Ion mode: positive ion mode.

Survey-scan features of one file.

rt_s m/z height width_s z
198 252.094 2.9e3 2 -
198 907.274 2.4e3 2 1
198 415.163 1.7e3 3 -
198 416.158 1.1e3 3 1
198 987.230 5.4e2 3 1
198 963.197 3.1e2 3 1
199 202.115 1.5e3 3 -
199 253.107 1.1e3 4 -
199 862.224 1.0e3 3 1
199 381.137 1.0e3 3 1
199 254.103 8.1e2 3 -
199 184.114 5.6e2 3 -
199 203.127 4.6e2 4 -
199 494.117 4.1e2 3 1
199 623.177 3.2e2 4 1
199 185.121 2.9e2 3 -
199 252.573 2.5e2 2 -
199 204.122 2.1e2 4 1
199 138.127 2.1e2 3 -
200 207.055 1.2e3 4 -
200 369.108 8.1e2 5 1
200 998.104 4.4e2 4 1
200 498.168 3.3e2 3 1
200 208.063 2.0e2 4 -
200 259.122 2.1e2 3 -
201 130.063 7.4e2 5 1
201 504.987 6.7e2 5 1
205 249.086 2.0e2 2 -
210 757.219 2.8e3 3 1
210 449.106 6.0e2 3 1
210 143.960 2.4e2 71 1
212 611.156 6.9e3 4 1
212 465.099 1.7e3 3 1
212 562.049 5.4e2 3 1
212 708.110 3.5e2 3 1
212 603.076 3.3e2 4 1
212 1277.246 2.3e2 3 1
212 1131.183 2.0e2 3 -
212 713.092 1.9e2 3 1
217 579.148 2.4e3 3 1
221 742.225 7.6e3 3 1
221 595.161 6.5e3 4 1
221 433.105 3.6e3 3 -
221 1537.371 1.3e3 3 1
221 434.116 1.1e3 3 1
221 797.148 9.1e2 4 1
221 769.179 9.0e2 3 2
221 763.211 6.7e2 3 1
221 887.285 6.1e2 3 1
221 779.186 6.0e2 3 1
221 1229.257 3.8e2 3 1
221 1535.372 3.4e2 3 1
221 287.054 2.2e2 3 -
221 794.141 2.0e2 4 -
221 1534.360 1.9e2 3 -
221 530.059 3.4e2 4 -
221 843.154 2.8e2 4 1
224 479.993 3.5e2 3 -
226 207.064 3.7e2 3 -
229 595.166 8.8e2 3 1
229 330.029 6.3e2 3 -
229 332.025 2.9e2 3 -
231 160.076 1.9e2 3 1
232 292.086 6.5e2 3 -
232 290.077 3.0e2 4 -
232 388.031 2.6e2 2 -
233 139.038 4.5e2 3 1
233 273.074 2.0e2 3 -
233 385.024 2.0e2 4 -
234 741.223 2.0e2 4 -
235 1277.241 1.8e2 3 -
235 611.157 6.2e3 3 1
235 449.106 9.2e2 3 1
235 639.114 3.1e2 3 2
235 713.090 2.5e2 3 1
236 867.218 9.8e2 3 1
236 579.151 1.8e2 3 1
238 660.314 2.6e2 3 1
242 581.151 8.1e2 3 1
242 1155.291 2.2e2 4 1
242 627.155 2.5e3 3 1
242 465.102 7.0e2 3 1
242 683.078 6.0e2 3 1
242 381.031 3.6e2 3 1
242 304.052 3.1e2 3 1
242 1155.283 2.2e2 4 1
242 649.138 2.1e2 3 -
242 680.069 1.8e2 3 -
243 757.224 1.9e2 5 -
245 382.143 2.9e2 3 1
246 172.097 2.2e2 3 -
246 354.117 2.0e2 2 1
249 164.020 2.0e2 3 -
252 596.171 6.9e3 4 1
252 433.106 2.9e3 4 -
252 1245.252 1.5e3 3 1
252 235.629 4.5e2 3 -
252 697.095 4.1e2 6 1
252 918.134 3.2e2 3 -
252 1243.251 2.8e2 3 1
252 235.549 2.7e2 3 -
252 597.908 2.1e2 3 2
252 1054.187 2.0e2 3 1
252 237.188 2.0e2 3 -
252 287.055 1.9e2 5 1
252 623.120 1.1e3 3 2
252 434.117 9.2e2 3 1
252 596.729 2.9e2 3 -
252 1839.416 2.8e2 2 1
252 595.750 2.8e2 2 -
252 617.150 2.7e2 5 1
252 1083.200 2.6e2 4 1
252 648.081 2.6e2 5 1
252 596.911 2.3e2 3 -
252 973.218 2.0e2 3 -
252 1211.316 1.9e2 3 1
252 633.125 1.8e2 5 -
253 489.034 2.5e2 4 1
254 565.157 2.7e2 3 -
254 449.103 2.2e3 3 1
254 1099.193 3.6e2 3 -
254 692.114 2.4e2 3 1
254 1101.196 2.0e2 2 1
254 587.081 1.9e2 4 1
255 546.055 3.7e2 3 1
256 1275.266 2.4e2 2 1
256 625.171 8.0e3 3 -
256 626.182 3.0e3 3 1
256 463.122 9.8e2 3 1
256 727.106 2.8e2 3 1
256 1305.275 2.7e2 2 -
256 647.158 2.7e2 3 -
257 653.129 2.6e2 3 2
258 741.225 3.2e2 3 1
259 611.159 3.2e3 3 1
259 667.084 7.8e2 3 1
259 544.265 5.9e2 3 1
259 381.031 4.6e2 4 1
259 288.057 4.4e2 3 1
259 1277.245 4.1e2 3 -
259 633.145 4.1e2 3 -
259 1279.251 2.7e2 3 1
259 664.073 2.2e2 2 -
259 649.118 1.9e2 3 -
260 665.080 2.0e2 2 1
260 514.254 5.8e2 3 1
265 383.142 1.1e3 3 1
265 160.045 2.2e2 3 -
265 365.117 1.8e2 3 -
272 531.062 2.3e2 6 -
272 287.053 4.7e2 3 -
272 347.167 3.4e2 3 1
272 921.142 3.4e2 4 1
272 717.148 2.5e2 5 1
272 363.142 2.1e2 2 -
272 1064.196 1.9e2 4 1
272 1210.252 1.8e2 4 -
273 579.143 9.8e3 2 -
273 580.173 7.0e3 4 1
273 433.093 5.8e3 2 -
273 434.117 2.8e3 4 1
273 1213.263 9.5e2 4 1
273 1791.434 9.3e2 3 1
273 1067.203 5.9e2 4 1
273 1179.326 4.3e2 3 1
273 725.231 3.8e2 3 -
273 601.157 3.6e2 4 1
273 579.747 3.4e2 3 -
273 681.101 3.1e2 6 1
273 580.714 2.7e2 3 -
273 1211.261 2.3e2 4 1
273 918.137 2.1e2 4 1
273 581.390 2.1e2 3 2
273 1157.340 2.0e2 3 1
273 434.612 1.9e2 3 -
273 433.613 1.8e2 3 -
273 617.129 3.0e2 4 1
273 674.113 1.9e2 5 1
274 530.060 7.9e2 6 -
274 676.121 7.4e2 5 1
274 532.054 4.6e2 6 1
274 571.087 3.0e2 6 1
277 609.180 3.8e3 3 1
277 463.121 1.6e3 3 1
277 706.124 1.8e2 3 -
278 560.072 2.5e2 4 1
279 438.237 1.4e3 3 1
279 437.148 1.9e2 3 -
281 498.259 7.8e2 3 1
281 558.282 2.8e2 3 -
281 130.065 2.1e2 4 1
283 528.272 4.8e2 3 1
283 347.000 3.8e2 3 1
284 355.116 2.9e2 3 1
285 468.249 7.9e2 3 1
287 147.045 2.0e2 3 -
289 319.027 3.0e2 3 1
290 737.087 2.4e3 3 1
290 1077.173 8.8e2 2 1
290 208.069 6.9e2 4 1
290 340.077 6.8e2 4 -
290 225.074 5.1e2 4 -
290 735.089 3.9e2 3 -
290 175.038 3.0e2 4 -
290 341.084 3.0e2 4 1
290 363.067 2.8e2 3 -
290 647.130 2.6e2 3 -
290 339.070 2.2e2 4 -
290 703.151 2.2e2 2 1
290 379.043 2.2e2 3 1
290 323.073 1.9e2 3 -
290 207.487 1.8e2 2 -
290 394.042 7.0e2 4 -
290 438.033 5.0e2 4 1
290 353.016 4.6e2 4 1
290 396.037 3.0e2 4 -
290 395.033 2.4e2 4 -
291 498.258 2.3e3 3 1
291 231.975 3.5e2 7 -
294 207.060 1.4e3 3 -
294 182.189 4.9e2 4 1
294 397.005 1.2e3 3 -
294 737.088 1.2e3 3 1
294 399.002 5.7e2 3 1
294 395.010 1.9e2 2 -
294 436.016 1.8e2 3 1
295 363.070 1.9e2 3 -
296 350.114 1.2e3 3 1
296 574.036 1.2e3 3 1
296 279.960 5.2e2 4 1
296 160.042 3.9e2 3 -
297 114.033 9.6e2 4 1
297 205.991 5.0e2 3 2
297 206.990 3.3e2 3 2
297 180.032 2.6e2 4 -
297 456.989 2.5e2 3 -
297 179.039 2.5e2 3 -
297 119.054 1.9e2 3 -
297 161.953 1.8e2 4 -
297 179.040 2.3e2 3 -
302 303.044 2.2e3 5 -
303 449.105 1.7e3 4 1
303 304.052 6.8e2 3 1
303 399.995 5.4e2 5 -
303 546.057 3.0e2 3 1
303 807.076 2.7e2 3 1
303 401.992 2.7e2 4 1
303 953.137 2.1e2 2 1
322 575.174 1.9e2 4 -
323 898.364 1.8e2 5 1
331 130.066 2.0e2 4 -
331 722.298 7.0e2 3 1
331 723.298 2.8e2 4 1
331 530.254 2.0e2 3 1
338 202.124 6.4e2 3 1
340 603.284 3.3e2 4 1
341 665.286 3.0e2 3 1
349 192.051 4.8e2 4 -
352 758.295 5.8e2 5 1
353 736.292 1.5e4 2 -
353 737.311 8.0e3 3 1
353 544.265 2.2e3 4 1
353 734.296 1.1e3 4 1
353 396.610 7.4e2 4 2
353 530.251 6.9e2 4 1
353 764.265 5.0e2 4 2
353 397.609 3.8e2 4 2
353 750.290 3.7e2 4 -
353 768.305 3.4e2 4 1
353 774.272 2.7e2 3 1
353 752.308 2.4e2 4 1
353 784.299 2.4e2 4 1
353 207.066 2.1e2 4 1
353 1471.635 1.9e2 3 1
353 740.312 1.8e2 3 -
354 706.301 1.5e3 3 1
355 635.275 2.3e2 3 1
358 355.117 2.5e2 4 -
359 355.120 2.5e2 4 1
359 325.108 2.4e2 3 1
359 337.107 1.8e2 3 -
374 750.329 4.7e2 4 1
374 342.264 2.2e2 4 -
379 397.044 2.7e2 4 1
379 690.309 5.6e2 3 1
384 545.226 5.1e2 3 1
384 601.148 2.0e2 4 1
388 117.961 1.9e2 434 1
389 115.965 4.1e2 464 -
405 674.314 2.5e2 4 1
413 273.076 2.5e2 4 1
426 163.039 3.8e2 4 1
448 221.176 2.1e2 4 1
448 220.170 4.0e2 5 -
448 277.239 2.5e2 5 1
451 220.081 5.5e2 4 1
491 477.229 2.0e3 12 1
499 234.094 1.1e3 11 1
517 220.170 1.9e2 11 -
545 481.668 3.3e2 23 2
557 288.289 2.4e2 23 1
569 316.285 2.2e2 19 1
584 621.275 2.1e2 27 -
595 318.300 2.7e2 30 1
624 476.278 2.1e2 16 -
626 518.325 3.8e2 20 -
643 100.508 5.0e2 546 -
658 456.676 2.6e2 33 2
669 478.295 2.1e2 18 1
673 520.341 4.4e2 21 1
711 454.293 2.3e2 31 -
713 496.340 7.3e2 31 1
738 447.250 2.7e2 38 1
740 335.257 5.7e2 37 -
741 503.171 2.6e2 37 -
745 149.023 2.5e2 29 -
754 111.018 4.4e2 35 -
754 112.016 1.9e2 35 -
799 655.280 2.9e2 23 -
809 656.284 1.9e2 35 -
809 639.283 4.5e2 43 -
809 657.292 3.5e2 38 -
812 640.288 2.0e2 42 -
817 607.258 3.4e2 18 1
848 279.231 2.8e2 14 -
850 616.413 5.2e2 13 -
851 618.425 2.3e2 12 1
851 600.418 1.0e3 8 1
851 633.417 5.9e2 13 1
852 599.412 6.7e2 12 -
852 615.407 4.2e2 14 -
852 383.257 2.0e2 13 1
852 581.404 1.8e2 12 1
852 617.420 5.4e2 13 -
854 505.186 2.7e2 37 -
858 337.271 8.1e2 51 -
859 449.266 3.2e2 51 -
861 338.277 2.3e2 49 1
861 655.278 5.8e2 12 1
862 431.254 3.7e2 51 -
867 653.264 2.7e2 11 -
872 637.268 2.8e2 11 1
872 799.463 1.9e2 10 -
875 600.417 2.8e2 11 -
876 617.420 3.8e2 11 -
878 599.412 3.6e2 13 -
879 616.413 3.2e2 18 -
881 220.165 1.0e3 11 -
881 264.738 2.3e2 8 -
881 264.196 1.9e2 8 -
882 262.950 7.9e2 9 -
882 263.081 6.7e2 9 3
882 264.078 5.7e2 9 3
883 263.250 2.1e3 13 -
883 263.737 7.6e2 6 -
883 261.243 4.8e2 11 -
883 263.629 4.7e2 9 -
883 262.226 2.5e3 10 2
883 262.637 7.6e2 10 -
883 264.262 5.3e2 11 -
883 221.174 5.0e2 11 -
883 743.441 3.2e2 11 1
883 262.843 2.0e2 8 -
884 277.242 3.5e2 11 -
884 222.183 2.5e2 11 -
884 292.229 2.3e2 11 -
884 615.409 2.2e2 28 -
884 799.461 1.9e2 9 1
892 282.274 1.3e3 12 -
892 283.282 3.5e2 11 1
895 471.248 3.4e2 35 1
896 609.271 6.7e2 9 1
898 677.198 2.5e2 11 1
899 659.240 2.6e2 8 1
899 708.269 2.1e2 9 -
900 643.259 5.9e2 14 1
900 635.255 3.7e2 11 -
900 689.284 3.5e2 10 1
900 659.235 2.4e2 12 -
900 624.272 2.0e3 9 1
900 669.259 1.3e3 10 1
900 687.270 8.7e2 9 1
900 655.279 8.0e2 10 1
900 1263.523 5.2e2 9 1
900 638.275 4.7e2 10 1
900 636.263 4.4e2 10 -
900 1240.533 3.6e2 10 -
900 619.256 2.5e2 9 -
901 621.221 1.3e4 8 -
901 621.995 7.5e3 8 -
901 623.280 7.1e3 10 -
901 622.861 6.6e3 8 1
901 621.859 6.4e3 7 -
901 624.068 3.0e3 7 2
901 623.041 3.0e3 6 -
901 623.560 2.3e3 7 -
901 671.274 1.0e3 10 1
901 654.270 7.5e2 10 -
901 624.777 4.8e2 8 1
901 703.265 4.6e2 9 1
